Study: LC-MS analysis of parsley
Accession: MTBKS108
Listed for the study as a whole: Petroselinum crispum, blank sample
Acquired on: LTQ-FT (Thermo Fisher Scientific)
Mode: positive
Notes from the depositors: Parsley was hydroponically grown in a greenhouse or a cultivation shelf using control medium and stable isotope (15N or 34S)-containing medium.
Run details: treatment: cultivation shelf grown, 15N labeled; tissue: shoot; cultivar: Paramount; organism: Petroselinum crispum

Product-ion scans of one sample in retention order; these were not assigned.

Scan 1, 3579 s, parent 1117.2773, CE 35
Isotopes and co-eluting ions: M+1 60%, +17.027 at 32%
1100.4630:44 1099.2936:64 1094.5396:100 1050.7629:43 1046.0275:21 1041.1072:27 1037.4506:14 1033.1685:31 1009.3357:13 956.9480:11 956.3177:36 914.6533:11 890.4355:53 852.0967:21 680.5595:11 677.0396:19 667.6942:26 631.1400:31 617.1985:40 609.6719:18 600.2444:7 599.3501:10 585.4192:21 577.3109:27 555.5093:9 544.7012:16

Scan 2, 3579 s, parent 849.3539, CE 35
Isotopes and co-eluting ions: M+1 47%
831.3947:6 830.2438:4 813.1439:2 782.2518:1 781.1208:1 759.2747:2 722.9779:1 715.2898:1 687.2477:14 685.1547:1 669.2963:8 651.2339:2 601.4028:2 529.3498:1 519.2418:9 433.1179:51 415.2736:3 399.3297:1 313.0576:2 283.1009:1 271.0791:100

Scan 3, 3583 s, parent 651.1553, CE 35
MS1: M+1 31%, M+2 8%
633.3535:3 632.3068:3 619.3721:4 618.2709:9 607.3304:2 565.1365:6 528.3704:2 527.3471:2 526.3629:2 519.1347:62 501.2437:2 475.2009:3 433.1255:6 403.2534:2 313.2102:2 271.1001:100

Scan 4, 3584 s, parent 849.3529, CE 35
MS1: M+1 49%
840.1528:2 831.4899:7 830.3776:2 812.2844:1 805.1417:1 687.3583:22 684.4024:1 669.4049:9 651.3365:2 519.2263:11 433.0920:48 415.0524:1 399.2349:3 381.3511:1 367.2838:1 363.2631:2 349.0004:2 313.0634:4 295.1550:1 271.0576:100

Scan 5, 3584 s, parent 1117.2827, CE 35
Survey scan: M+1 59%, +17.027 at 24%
1099.4929:34 1089.5701:16 1088.5121:19 1085.5929:21 1073.8896:32 1072.5691:37 1068.2469:36 1056.7675:16 1020.9144:17 988.2924:10 985.6743:20 965.6812:42 954.2040:10 946.8665:26 937.4056:23 919.9905:14 914.0784:12 859.8845:14 793.3423:66 761.5550:14 699.6229:14 666.4935:9 657.2563:11 617.9072:9 617.2990:100 575.2093:9 482.4243:20 440.4777:7 360.0174:15

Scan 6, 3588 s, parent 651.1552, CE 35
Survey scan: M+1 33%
633.3865:3 632.3532:3 619.2815:4 618.2386:11 607.3439:1 565.2413:5 527.3015:1 526.2998:2 519.1792:63 501.2646:1 475.2629:3 433.1641:4 403.2223:3 271.0779:100

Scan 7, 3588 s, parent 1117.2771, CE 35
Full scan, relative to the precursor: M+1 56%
1098.4106:13 1080.6577:55 1073.1726:25 1055.4641:41 1041.9114:21 1031.1431:73 993.2944:47 986.8174:22 985.8971:36 983.1123:13 968.6589:24 955.1985:17 954.5973:92 919.3735:51 892.6377:43 849.4183:28 839.2493:53 820.6244:20 766.8125:36 761.3423:13 677.2734:18 617.2054:100 599.3854:38 585.1240:63 558.5762:73 557.2837:28 488.2402:56 482.1989:18 462.2280:22 447.4554:32

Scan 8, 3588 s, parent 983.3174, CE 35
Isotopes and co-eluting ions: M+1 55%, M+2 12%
965.3431:6 964.1610:6 953.6378:3 950.6263:2 937.6687:5 923.8704:3 917.2921:1 904.6416:1 843.0912:2 837.2826:3 829.3912:1 819.4321:2 807.1364:1 793.5642:1 783.2241:1 735.3452:23 721.3547:6 720.7066:3 717.3325:4 664.3349:1 571.2585:1 561.2329:1 553.5440:1 531.5941:1 519.1277:100 501.2397:1 475.4053:2 433.0961:7 402.9694:2 385.1076:2 349.3773:1 346.6590:1 313.1981:6 295.1610:2

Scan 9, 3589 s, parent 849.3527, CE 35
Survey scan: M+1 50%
831.6397:4 830.9236:10 821.2048:1 817.3599:2 816.2311:1 812.4929:1 805.6349:2 763.5231:3 716.6938:1 715.5229:1 701.4105:1 700.5625:2 687.3355:18 685.2659:1 683.3525:1 669.4738:6 641.0613:2 601.6443:1 522.2882:2 519.1629:6 509.1678:1 475.2265:1 433.0669:42 415.2371:1 379.3958:2 363.2382:3 361.1827:1 349.2643:2 337.2636:3 313.0867:3 295.1684:1 283.2883:4 271.1570:100

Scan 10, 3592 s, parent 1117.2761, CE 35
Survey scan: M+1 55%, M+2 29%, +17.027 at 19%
1098.8936:67 1089.2124:24 1080.7793:41 1062.7620:74 1054.8298:93 1040.0092:100 999.6384:38 959.5372:26 951.5929:49 949.5435:54 945.7418:19 882.7854:33 881.2249:28 880.4783:44 806.6206:58 788.5132:13 781.6767:30 781.0641:17 729.6317:63 684.7892:72 679.6399:43 653.6653:26 617.4542:59 610.4017:31 599.3144:33 579.6273:100 379.2631:18

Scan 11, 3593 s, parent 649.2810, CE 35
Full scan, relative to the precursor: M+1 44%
631.3185:2 617.3073:100 616.2638:14 599.3844:3 527.3163:1 526.3080:4 525.3061:9 524.3080:1 495.4080:2 493.2539:4 480.2027:1 479.2476:1 463.0388:2 451.2050:4 401.1185:1 301.2731:2

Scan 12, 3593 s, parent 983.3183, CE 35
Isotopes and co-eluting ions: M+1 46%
965.3466:7 964.4270:10 952.8224:2 946.7185:4 938.0944:3 937.3225:2 935.1970:2 903.4967:2 899.9402:2 867.1549:2 861.3425:2 819.2367:7 818.6008:3 807.1688:2 783.1174:2 735.4435:9 721.5399:7 718.9670:2 717.2715:2 654.9812:2 638.8094:4 571.2714:8 561.3230:2 553.3240:3 531.4370:3 521.4939:2 520.4923:2 519.2245:100 501.3195:3 447.3145:2 433.1024:7 428.2763:2 427.3299:3 403.3770:3 332.9031:3 302.1078:3

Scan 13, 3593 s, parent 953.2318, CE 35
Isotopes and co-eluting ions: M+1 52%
944.6106:26 936.9800:48 935.4275:59 934.2305:33 920.5198:26 917.8895:14 909.8511:13 908.4473:10 894.5394:62 890.7037:22 866.5616:10 859.6953:13 827.6669:10 819.3094:15 805.3062:21 796.2250:100 795.3815:82 782.4579:11 760.2158:16 759.2958:21 747.6407:14 705.3664:11 656.0233:9 643.1851:37 634.2346:29 615.2538:10 528.7062:11 519.2230:20 434.0961:21 433.0825:50 423.4025:21 407.2415:10 395.2390:21 366.2884:10 272.0448:12 271.1036:63

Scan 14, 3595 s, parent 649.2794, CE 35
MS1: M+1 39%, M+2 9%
618.2747:32 617.3062:100 599.3293:3 526.2352:3 525.2363:7 495.3759:2 494.3166:1 493.2548:4 483.2647:1 480.2370:1 451.2812:2 401.1232:2 301.2001:2

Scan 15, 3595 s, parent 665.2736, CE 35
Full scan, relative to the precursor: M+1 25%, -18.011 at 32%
655.9549:3 655.2363:1 647.3173:37 646.5821:2 637.4043:5 635.3275:2 633.3953:100 632.5276:21 629.5574:1 620.9296:3 615.2734:15 605.1764:9 591.3591:2 589.4777:5 588.8252:4 544.5754:1 542.2055:2 541.0950:14 529.2269:4 527.4597:4 525.3944:5 512.0464:2 511.3758:11 509.1168:3 499.1981:9 497.5657:2 481.4667:2 479.3818:3 469.4127:1 467.2964:5 435.4056:1 361.3357:2 358.7375:3 327.3201:4 317.1865:2 305.2098:4

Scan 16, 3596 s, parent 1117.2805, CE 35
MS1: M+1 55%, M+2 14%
1098.6072:32 1087.5154:34 1085.5314:28 1044.8020:15 1041.7693:58 1040.8884:17 1036.3201:31 1031.5049:10 1011.6902:7 969.5956:21 958.5614:27 955.3939:28 954.5156:30 892.1746:56 849.8395:100 709.2910:21 617.2244:55 599.2728:14 571.4458:57 341.1067:18

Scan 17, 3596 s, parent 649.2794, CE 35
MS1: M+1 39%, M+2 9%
619.3109:20 618.2348:100 600.3882:3 527.2674:1 526.2775:6 525.3102:2 519.2061:9 496.2995:1 495.2942:1 494.2419:3 481.3065:1 452.2881:1 402.2709:1 271.0919:18

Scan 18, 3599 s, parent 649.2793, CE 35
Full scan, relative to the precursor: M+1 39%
618.2642:32 617.2756:100 600.3500:1 599.2947:3 526.2599:2 525.2612:7 495.2953:1 494.3198:2 493.1751:5 483.2361:1 480.2481:1 463.2426:2 452.3473:2 451.2332:2 401.1884:1 369.1692:2 301.1756:2

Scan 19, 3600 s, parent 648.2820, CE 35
616.2460:100 598.2495:4 525.2419:4 524.1522:6 494.2744:1 493.2593:1 492.3154:3 462.2459:1 450.3492:2

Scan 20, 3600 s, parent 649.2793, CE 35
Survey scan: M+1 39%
619.3178:21 618.2357:100 600.3382:2 527.2986:1 526.2452:6 525.2820:2 519.2516:3 496.3061:1 495.3253:1 494.3237:3 493.3817:1 452.3062:1 402.1406:1 301.1849:1 271.1748:5

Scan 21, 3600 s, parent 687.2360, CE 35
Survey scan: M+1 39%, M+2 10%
655.3191:100 654.5276:16 611.2493:2

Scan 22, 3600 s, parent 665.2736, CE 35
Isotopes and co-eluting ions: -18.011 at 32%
648.4346:9 647.3663:39 646.7371:8 633.2164:100 632.4594:7 621.4359:8 620.4036:4 619.4467:4 615.4343:14 611.4284:4 604.8859:6 594.7213:3 591.4802:4 589.5592:4 587.3929:2 541.2232:40 527.1140:2 525.3391:2 514.3613:5 511.3172:4 509.3172:3 499.1276:19 497.2599:3 495.0759:4 493.2047:3 483.0332:2 467.3539:7 438.2357:2 418.2342:3 381.3997:2 358.8239:4 349.0803:4 331.7763:2 327.2521:10 305.2027:2 253.1072:2

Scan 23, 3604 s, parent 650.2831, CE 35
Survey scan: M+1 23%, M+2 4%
618.3615:32 617.3080:100 600.4493:1 599.3222:3 526.3525:2 525.2241:7 495.2449:2 494.2827:1 493.2299:4 480.1801:1 463.3722:1 451.1725:2 401.1248:2 301.1788:2

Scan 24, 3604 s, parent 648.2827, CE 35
616.2931:100 615.6123:14 598.4224:4 525.2126:4 524.1818:7 494.3232:1 493.3698:2 492.2005:4 479.3814:1 478.3174:1 451.3613:1 450.2515:2

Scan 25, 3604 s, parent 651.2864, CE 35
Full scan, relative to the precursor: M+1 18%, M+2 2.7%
619.3097:22 618.3055:100 617.7047:12 601.4219:1 600.3829:3 527.3444:2 526.2585:6 525.4131:2 519.2661:1 496.3609:2 495.3712:1 494.2820:4 493.2248:1 464.4014:1 452.2675:2 302.1841:1 301.1656:1 271.0691:2

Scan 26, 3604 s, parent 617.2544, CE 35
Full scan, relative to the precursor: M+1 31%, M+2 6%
599.2463:76 589.3659:6 581.5062:3 575.2678:2 573.3940:2 571.3912:10 495.3524:1 494.1522:1 493.1736:42 481.3773:11 480.1827:49 479.3256:37 463.9639:1 463.1735:69 461.2184:1 453.2985:9 452.3109:33 451.2838:100 449.2641:1 445.3666:2 433.4280:8 343.2280:1 339.2995:3 327.1807:2 314.1511:2 313.1050:5 301.1397:2 287.2075:4 286.1818:2 275.2088:1

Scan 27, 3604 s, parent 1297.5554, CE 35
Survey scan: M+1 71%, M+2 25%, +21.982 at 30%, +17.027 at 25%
1279.1140:100 1267.4775:34 1157.4032:88

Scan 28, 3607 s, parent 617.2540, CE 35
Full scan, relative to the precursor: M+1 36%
599.3678:73 598.4647:10 589.3720:5 581.1699:2 575.4711:2 571.4566:9 570.7087:1 495.4260:2 494.2291:1 493.1530:45 481.3527:11 480.1548:55 479.2568:38 478.5033:6 475.3279:3 463.2717:63 462.5441:9 453.3070:9 452.2665:40 451.3265:100 450.7106:26 445.1976:2 433.2301:11 339.1663:3 327.2225:2 315.2690:1 314.0541:4 313.1060:7 287.2458:2 286.1907:3 257.1072:1 219.1368:1

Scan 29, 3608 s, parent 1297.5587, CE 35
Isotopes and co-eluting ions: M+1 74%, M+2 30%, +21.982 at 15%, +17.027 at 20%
1261.7969:35 1231.7361:100

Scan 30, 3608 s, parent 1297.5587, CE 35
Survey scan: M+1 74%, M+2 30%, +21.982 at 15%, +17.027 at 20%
1279.5741:29 1265.8286:56 617.4130:100 551.4311:27
